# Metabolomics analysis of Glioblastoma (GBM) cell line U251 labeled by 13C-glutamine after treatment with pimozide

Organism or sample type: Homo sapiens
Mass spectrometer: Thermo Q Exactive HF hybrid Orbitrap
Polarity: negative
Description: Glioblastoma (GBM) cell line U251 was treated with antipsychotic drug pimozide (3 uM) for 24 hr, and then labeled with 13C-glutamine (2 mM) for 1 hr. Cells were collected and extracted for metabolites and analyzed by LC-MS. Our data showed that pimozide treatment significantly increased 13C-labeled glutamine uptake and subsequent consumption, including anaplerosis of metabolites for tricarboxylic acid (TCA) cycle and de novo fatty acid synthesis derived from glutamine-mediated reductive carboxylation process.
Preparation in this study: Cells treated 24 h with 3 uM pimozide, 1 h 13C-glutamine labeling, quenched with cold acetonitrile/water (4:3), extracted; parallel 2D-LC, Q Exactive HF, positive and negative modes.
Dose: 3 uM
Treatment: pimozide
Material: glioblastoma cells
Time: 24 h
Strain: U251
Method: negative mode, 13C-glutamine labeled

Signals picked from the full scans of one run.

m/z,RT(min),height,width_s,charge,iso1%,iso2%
236.978,7.22,5.6e5,4,-,-,-
96.970,7.22,4.0e5,6,-,-,-
691.004,7.23,1.7e5,1,-,-,-
457.987,7.24,4.4e5,2,-,-,-
472.003,7.24,4.0e5,2,-,-,-
130.087,7.24,2.2e5,3,-,-,-
168.991,7.24,4.6e5,5,-,-,-
539.990,7.24,2.7e5,2,-,-,-
589.967,7.24,2.1e5,2,-,-,-
676.988,7.24,3.1e5,2,-,-,-
662.972,7.24,2.6e5,2,-,-,-
526.996,7.24,1.1e6,4,-,-,-
375.984,7.24,6.8e5,3,-,-,-
594.984,7.24,5.1e5,3,-,-,-
608.999,7.24,4.3e5,2,-,-,-
404.016,7.24,3.5e5,3,-,-,-
580.968,7.24,2.4e5,2,-,-,-
603.982,7.24,2.3e5,1,-,-,-
623.017,7.24,2.2e5,1,-,-,-
337.049,7.24,2.0e5,1,-,-,-
459.009,7.25,1.6e6,4,-,-,-
322.013,7.25,1.1e6,3,-,-,-
439.977,7.25,6.8e5,4,-,-,-
512.981,7.25,6.7e5,4,-,-,-
387.114,7.25,6.3e5,2,-,-,-
521.980,7.25,5.0e5,4,-,-,-
468.008,7.25,3.7e5,4,-,-,-
507.964,7.25,3.4e5,2,-,-,-
474.983,7.25,2.7e5,4,-,-,-
555.029,7.25,2.6e5,2,-,-,-
443.972,7.25,2.4e5,2,-,-,-
525.975,7.25,2.3e5,2,-,-,-
457.003,7.25,1.9e5,1,-,-,-
453.993,7.25,8.2e5,4,-,-,-
389.999,7.25,7.6e5,3,-,-,-
541.012,7.25,7.0e5,4,-,-,-
535.995,7.25,3.3e5,2,-,-,-
336.028,7.25,3.2e5,2,-,-,-
460.968,7.25,2.2e5,4,-,-,-
450.059,7.25,2.0e5,2,-,-,-
389.015,7.25,2.6e5,3,-,-,-
307.997,7.25,1.6e6,4,-,-,-
254.026,7.25,1.0e6,4,-,-,-
405.038,7.25,7.3e5,4,-,-,-
641.028,7.25,1.8e5,3,-,-,-
240.010,7.26,1.8e6,4,-,-,-
371.990,7.26,1.5e6,4,-,-,-
318.018,7.26,1.5e6,4,1,12,-
444.994,7.26,1.3e6,4,-,-,-
386.005,7.26,1.3e6,4,1,8,-
284.098,7.26,4.4e5,2,-,-,-
568.023,7.26,3.6e5,3,-,-,-
427.032,7.26,3.3e5,2,-,-,-
339.009,7.26,3.2e5,4,-,-,-
306.008,7.26,2.3e5,3,-,-,-
332.034,7.26,2.0e5,1,-,-,-
437.066,7.26,1.6e6,3,-,-,-
432.049,7.26,1.4e6,3,-,-,-
307.012,7.26,8.6e5,4,-,-,-
368.055,7.26,7.8e5,3,-,-,-
473.025,7.26,7.7e5,4,-,-,-
240.028,7.26,7.4e5,4,-,-,-
295.052,7.26,4.6e5,3,-,-,-
169.031,7.26,4.0e5,3,-,-,-
216.039,7.26,3.9e5,3,-,-,-
400.021,7.26,3.8e5,4,-,-,-
436.043,7.26,3.7e5,2,-,-,-
308.016,7.26,3.2e5,4,-,-,-
242.035,7.26,2.8e5,3,-,-,-
451.081,7.26,2.8e5,3,-,-,-
453.039,7.26,2.4e5,3,-,-,-
278.087,7.26,1.6e6,2,-,-,-
538.112,7.26,4.8e5,2,-,-,-
514.052,7.26,3.2e5,3,-,-,-
358.053,7.26,2.9e5,2,-,-,-
344.085,7.26,2.7e5,2,-,-,-
132.049,7.26,2.2e5,2,-,-,-
519.068,7.26,3.4e5,3,-,-,-
363.039,7.26,3.3e5,2,-,-,-
321.028,7.26,2.8e5,4,-,-,-
582.039,7.26,2.8e5,3,-,-,-
511.114,7.26,2.1e5,2,-,-,-
228.049,7.27,1.2e6,3,-,-,-
300.069,7.27,9.9e5,3,-,-,-
250.031,7.27,9.8e5,4,1,8,-
505.052,7.27,7.5e5,3,-,-,-
337.065,7.27,7.4e5,2,1,26,-
273.070,7.27,7.1e5,2,1,12,-
500.036,7.27,6.7e5,3,-,-,-
74.025,7.27,6.6e5,3,-,-,-
105.066,7.27,5.1e5,3,-,-,-
131.045,7.27,5.0e5,3,-,-,-
238.021,7.27,4.3e5,4,-,-,-
516.131,7.27,4.2e5,2,-,-,-
187.043,7.27,4.1e5,3,-,-,-
573.041,7.27,4.0e5,3,-,-,-
346.093,7.27,3.5e5,2,-,-,-
587.056,7.27,2.9e5,2,-,-,-
521.148,7.27,2.8e5,2,-,-,-
253.041,7.27,2.2e5,2,-,-,-
650.026,7.27,2.0e5,1,-,-,-
555.078,7.27,1.9e5,2,-,-,-
336.071,7.27,1.8e5,1,-,-,-
147.043,7.27,1.8e5,3,-,-,-
171.038,7.27,1.2e6,3,-,-,-
315.081,7.27,9.4e5,2,1,10,-
323.107,7.27,8.0e5,2,-,-,-
345.089,7.27,7.5e5,2,-,-,-
385.052,7.27,3.9e5,3,-,-,-
560.095,7.27,3.4e5,2,-,-,-
340.073,7.27,3.4e5,2,-,-,-
380.036,7.27,3.0e5,3,-,-,-
375.000,7.27,2.9e5,4,-,-,-
435.059,7.27,2.7e5,2,-,-,-
533.095,7.27,2.5e5,1,-,-,-
170.034,7.27,2.4e5,3,-,-,-
448.023,7.27,2.3e5,2,-,-,-
187.997,7.27,2.1e5,2,-,-,-
209.021,7.27,2.1e5,3,-,-,-
224.989,7.27,2.1e5,1,-,-,-
174.027,7.27,2.0e5,2,-,-,-
655.044,7.27,2.0e5,2,-,-,-
495.017,7.27,1.8e5,1,-,-,-
324.993,7.27,8.9e5,4,-,-,-
367.072,7.27,5.8e5,3,-,-,-
543.129,7.27,4.3e5,2,-,-,-
235.024,7.27,4.0e5,3,-,-,-
565.112,7.27,2.9e5,2,-,-,-
362.055,7.27,2.6e5,2,-,-,-
217.043,7.27,1.8e6,3,-,-,-
215.037,7.27,8.2e5,3,-,-,-
324.111,7.27,3.4e5,2,-,-,-
243.036,7.27,2.9e5,3,-,-,-
87.009,7.27,2.4e5,7,-,-,-
207.049,7.27,2.0e5,2,-,-,-
333.992,7.27,1.7e5,1,-,-,-
218.047,7.28,7.5e5,3,-,-,-
359.044,7.28,6.8e5,3,-,-,-
318.091,7.28,3.7e5,2,-,-,-
446.064,7.28,2.8e5,3,-,-,-
189.039,7.28,2.3e5,2,-,-,-
628.084,7.28,1.9e5,2,-,-,-
257.006,7.28,1.4e6,4,-,-,-
251.989,7.28,6.8e5,4,-,-,-
305.006,7.28,3.9e5,4,-,-,-
333.155,7.28,3.9e5,4,-,-,-
395.192,7.28,3.7e5,4,-,-,-
152.060,7.28,3.3e5,3,-,-,-
363.069,7.28,2.9e5,2,-,-,-
220.054,7.28,2.7e5,3,-,-,-
154.948,7.28,2.6e5,2,-,-,-
453.233,7.28,2.5e5,2,-,-,-
221.054,7.28,2.7e5,2,-,-,-
167.018,7.28,2.3e5,2,-,-,-
321.156,7.28,2.1e5,3,-,-,-
465.234,7.28,1.9e5,2,-,-,-
401.980,7.28,1.7e5,3,-,-,-
407.192,7.29,4.1e5,4,-,-,-
387.964,7.29,2.5e5,2,-,-,-
623.017,7.29,1.7e5,1,-,-,-
392.980,7.29,5.3e5,4,-,-,-
406.996,7.29,3.5e5,4,-,-,-
379.197,7.29,3.4e5,4,-,-,-
542.970,7.29,2.2e5,1,-,-,-
469.228,7.29,2.1e5,1,-,-,-
99.045,7.29,1.7e5,4,-,-,-
481.228,7.29,2.0e5,2,-,-,-
495.972,7.31,1.7e5,3,-,-,-
548.940,7.31,1.0e6,5,1,12,-
317.951,7.31,3.6e5,6,-,-,-
534.925,7.32,8.3e5,5,-,-,-
332.921,7.32,8.1e5,9,-,-,-
345.982,7.32,4.7e5,6,1,26,-
292.965,7.32,3.6e5,13,-,-,-
602.912,7.32,3.5e5,4,-,-,-
510.943,7.32,3.2e5,5,-,-,-
440.998,7.32,3.2e5,6,-,-,-
520.909,7.32,2.6e5,5,-,-,-
373.011,7.32,2.2e5,6,-,-,-
646.918,7.32,1.7e5,3,-,-,-
494.969,7.32,1.2e6,5,-,-,-
452.922,7.32,7.4e5,6,1,6,-
428.940,7.32,6.1e5,7,1,11,9
482.912,7.32,5.8e5,6,-,-,-
616.929,7.32,4.6e5,4,-,-,-
630.944,7.32,4.2e5,3,-,-,-
400.909,7.32,4.2e5,7,-,-,-
508.985,7.32,4.1e5,6,-,-,-
399.954,7.32,3.7e5,5,1,37,-
413.970,7.32,3.1e5,6,1,33,-
196.947,7.32,2.7e5,14,-,-,-
374.969,7.32,2.0e5,7,-,-,-
562.957,7.32,7.8e5,5,1,17,-
496.928,7.32,5.5e5,7,-,-,-
576.973,7.32,4.1e5,4,-,-,-
564.915,7.32,3.7e5,6,-,-,-
644.960,7.32,3.1e5,3,-,-,-
468.896,7.32,2.3e5,7,-,-,-
332.968,7.32,2.3e5,5,-,-,-
69.009,7.32,2.1e5,27,-,-,-
250.964,7.32,2.0e5,6,-,-,-
210.962,7.32,2.0e5,24,-,-,-
427.985,7.32,1.7e5,3,-,-,-
264.980,7.32,2.0e5,6,-,-,-
550.899,7.33,2.7e5,6,-,-,-
632.903,7.33,1.7e5,4,-,-,-
385.938,7.33,1.7e5,4,-,-,-
414.924,7.34,7.9e5,7,-,-,-
730.089,7.34,3.9e5,3,1,27,-
442.956,7.34,2.7e5,7,-,-,-
578.930,7.34,2.4e5,5,-,-,-
662.102,7.34,8.1e5,3,1,29,-
238.994,7.34,6.4e5,3,-,-,-
306.981,7.34,2.9e5,3,-,-,-
171.006,7.35,1.7e6,3,1,2,-
282.036,7.36,1.1e6,3,1,7,-
328.963,7.36,2.3e5,3,-,-,-
364.039,7.36,1.8e5,2,-,-,-
350.023,7.36,4.2e5,3,-,-,-
418.010,7.36,1.9e5,3,-,-,-
134.047,7.37,3.7e5,28,-,-,-
453.995,7.38,2.0e5,2,-,-,-
410.031,7.38,1.3e6,2,1,13,-
343.047,7.38,4.8e5,3,-,-,-
424.047,7.38,2.1e5,2,-,-,-
302.051,7.38,1.1e6,3,-,-,-
500.000,7.38,2.7e5,3,-,-,-
432.013,7.39,7.7e5,3,1,16,-
364.024,7.39,4.5e5,2,-,-,-
521.982,7.39,2.7e5,3,-,-,-
358.018,7.39,2.6e5,2,-,-,-
386.007,7.39,2.2e5,2,-,-,-
229.012,7.40,5.0e5,3,-,-,-
296.999,7.41,2.4e5,3,-,-,-
300.049,7.41,2.2e5,3,-,-,-
386.022,7.42,3.8e5,5,1,9,-
292.996,7.42,2.1e5,3,-,-,-
242.080,7.42,2.7e5,5,-,-,-
218.047,7.42,2.6e5,3,-,-,-
236.014,7.42,2.5e5,3,-,-,-
204.031,7.43,1.5e6,3,-,-,-
225.009,7.43,5.2e5,3,-,-,-
88.040,7.43,4.3e5,4,-,-,-
203.028,7.43,4.2e5,3,-,-,-
237.973,7.43,3.4e5,3,-,-,-
214.033,7.43,3.4e5,3,-,-,-
376.003,7.43,2.3e5,3,-,-,-
309.974,7.43,1.9e5,3,-,-,-
168.043,7.43,1.3e6,5,1,3,-
289.987,7.43,1.1e6,3,-,-,-
294.000,7.43,7.5e5,3,-,-,-
357.974,7.43,4.0e5,3,-,-,-
304.002,7.43,3.7e5,3,1,8,9
364.039,7.43,3.3e5,4,-,-,-
371.990,7.43,3.0e5,3,-,-,-
361.987,7.43,2.9e5,3,-,-,-
308.016,7.43,2.7e5,3,-,-,-
154.012,7.43,2.3e5,3,-,-,-
305.961,7.43,2.2e5,3,-,-,-
439.977,7.43,1.8e5,3,-,-,-
240.028,7.43,1.7e5,3,-,-,-
241.987,7.43,2.5e5,3,-,-,-
296.051,7.44,3.5e5,5,-,-,-
202.024,7.44,2.3e5,3,-,-,-
229.068,7.44,2.1e5,4,-,-,-
91.050,7.44,4.3e5,3,-,-,-
378.054,7.45,1.8e5,5,-,-,-
310.067,7.45,1.8e5,4,-,-,-
168.991,7.46,4.5e5,2,-,-,-
130.958,7.46,3.2e5,27,-,-,-
198.049,7.49,2.1e5,13,-,-,-
435.972,7.50,5.8e5,4,1,10,-
287.994,7.50,2.5e5,3,-,-,-
382.001,7.51,7.1e5,4,1,9,-
389.967,7.51,4.0e5,4,1,8,-
449.988,7.51,3.8e5,4,-,-,-
457.954,7.51,2.5e5,4,-,-,-
281.987,7.51,2.1e5,4,-,-,-
253.992,7.51,2.7e5,4,-,-,-
192.018,7.51,1.5e6,4,-,-,-
314.013,7.51,7.4e5,4,-,-,-
321.980,7.51,2.8e5,4,-,-,-
554.998,7.51,2.5e5,2,-,-,-
247.984,7.52,1.3e6,4,-,-,-
443.046,7.52,1.3e6,2,1,11,3
465.028,7.52,6.8e5,2,1,12,-
351.969,7.52,3.1e5,3,-,-,-
421.064,7.52,1.3e6,2,1,11,-
120.981,7.52,5.0e5,3,-,-,-
487.009,7.52,4.6e5,3,1,12,-
210.950,7.52,2.7e5,4,-,-,-
278.015,7.52,9.3e5,4,-,-,-
315.971,7.53,1.1e6,4,-,-,-
383.959,7.53,5.9e5,4,1,9,-
451.946,7.53,2.4e5,4,-,-,-
397.975,7.53,1.9e5,4,-,-,-
229.012,7.55,4.3e5,3,-,-,-
293.982,7.58,2.5e5,4,-,-,-
382.550,7.60,4.5e5,3,1,11,-
393.541,7.60,1.8e5,3,2,34,-
214.999,7.61,1.9e5,24,-,-,-
259.022,7.63,8.2e5,4,-,-,-
327.009,7.63,2.4e5,4,-,-,-
256.944,7.64,1.7e5,3,-,-,-
696.044,7.64,7.0e5,3,1,25,-
718.026,7.64,2.9e5,3,1,23,-
187.043,7.64,2.1e5,17,-,-,-
401.046,7.64,2.1e5,3,-,-,-
710.060,7.64,2.0e5,3,-,-,-
188.957,7.64,5.1e5,3,-,-,-
234.962,7.64,1.7e5,3,-,-,-
166.975,7.65,1.3e6,3,1,3,2
193.017,7.65,2.4e5,16,-,-,-
333.059,7.65,1.2e6,3,1,10,3
644.030,7.65,2.9e5,3,-,-,-
147.012,7.65,1.2e6,17,-,-,-
609.083,7.65,2.5e5,3,-,-,-
639.047,7.65,2.0e5,3,2,46,-
174.955,7.66,2.1e5,17,-,-,-
131.046,7.68,2.8e5,4,-,-,-
103.015,7.69,2.1e5,26,-,-,-
155.002,7.70,4.8e5,23,-,-,-
218.963,7.70,4.5e5,15,-,-,-
173.957,7.70,1.7e5,12,-,-,-
154.947,7.70,2.6e5,12,-,-,-
189.039,7.70,2.4e5,6,-,-,-
149.008,7.70,1.3e6,5,1,2,2
297.106,7.70,6.1e5,3,1,13,-
322.913,7.70,5.7e5,2,-,-,-
167.018,7.70,2.9e5,5,-,-,-
300.931,7.70,2.8e5,2,-,-,-
338.889,7.70,2.5e5,3,-,-,-
336.928,7.70,2.4e5,2,-,-,-
169.014,7.70,2.1e5,2,-,-,-
145.050,7.70,1.9e5,2,-,-,-
254.926,7.71,1.8e6,2,1,3,-
203.067,7.71,8.6e5,1,1,7,-
131.035,7.71,7.2e5,1,-,-,-
208.934,7.71,5.5e5,1,-,-,-
270.900,7.71,5.1e5,2,-,-,-
116.928,7.71,4.0e5,1,-,-,-
210.931,7.71,2.7e5,1,-,-,-
61.988,7.71,7.9e5,2,-,-,-
134.865,7.71,3.9e5,1,-,-,-
117.019,7.71,3.7e5,1,-,-,-
248.918,7.71,3.1e5,2,-,-,-
136.024,7.71,1.1e6,1,-,-,-
147.030,7.71,3.7e5,1,-,-,-
115.003,7.71,2.7e5,1,-,-,-
121.030,7.71,2.3e5,1,-,-,-
119.017,7.71,2.0e5,1,-,-,-
129.019,7.71,1.9e5,1,-,-,-
138.985,7.71,1.2e6,1,-,-,-
111.009,7.71,5.9e5,1,-,-,-
268.941,7.71,3.7e5,2,-,-,-
94.995,7.71,3.1e5,1,-,-,-
114.019,7.71,2.0e5,1,-,-,-
214.934,7.71,2.0e5,2,-,-,-
246.960,7.72,1.4e6,3,1,2,-
352.903,7.72,8.6e5,2,-,-,-
306.897,7.72,5.5e5,3,-,-,-
368.877,7.72,3.2e5,2,-,-,-
186.939,7.72,3.0e5,3,-,-,-
374.885,7.72,3.0e5,2,-,-,-
115.022,7.72,2.8e5,1,-,-,-
262.934,7.72,2.0e5,3,-,-,-
180.931,7.72,1.4e6,7,-,-,-
300.889,7.72,9.0e5,6,-,-,-
404.875,7.72,9.0e5,2,-,-,-
298.931,7.72,8.0e5,6,-,-,-
238.910,7.72,4.6e5,2,-,-,-
426.856,7.72,3.8e5,2,-,-,-
154.928,7.72,3.7e5,3,-,-,-
280.141,7.72,3.5e5,2,-,-,-
366.919,7.72,3.3e5,2,-,-,-
420.848,7.72,3.0e5,2,-,-,-
395.083,7.72,2.7e5,2,-,-,-
288.887,7.72,2.1e5,1,-,-,-
494.801,7.72,2.1e5,1,-,-,-
286.945,7.72,2.1e5,1,-,-,-
442.831,7.72,1.9e5,1,-,-,-
358.869,7.73,5.2e5,2,-,-,-
478.828,7.73,4.5e5,2,-,-,-
264.951,7.73,4.4e5,1,-,-,-
165.960,7.73,2.9e5,7,-,-,-
229.046,7.73,2.0e5,2,-,-,-
374.843,7.73,1.8e5,1,-,-,-
373.101,7.73,1.1e6,2,-,-,-
472.819,7.73,4.8e5,5,-,-,-
146.946,7.73,2.6e5,4,-,-,-
598.786,7.73,2.2e5,2,-,-,-
302.010,7.73,1.7e5,2,-,-,-
576.805,7.73,6.4e5,3,-,-,-
592.777,7.73,1.8e5,2,-,-,-
352.861,7.73,1.2e6,5,-,-,-
247.057,7.73,7.9e5,4,-,-,-
289.033,7.73,6.2e5,3,-,-,-
266.905,7.73,5.9e5,5,-,-,-
318.876,7.73,3.8e5,4,-,-,-
543.830,7.73,2.0e5,2,-,-,-
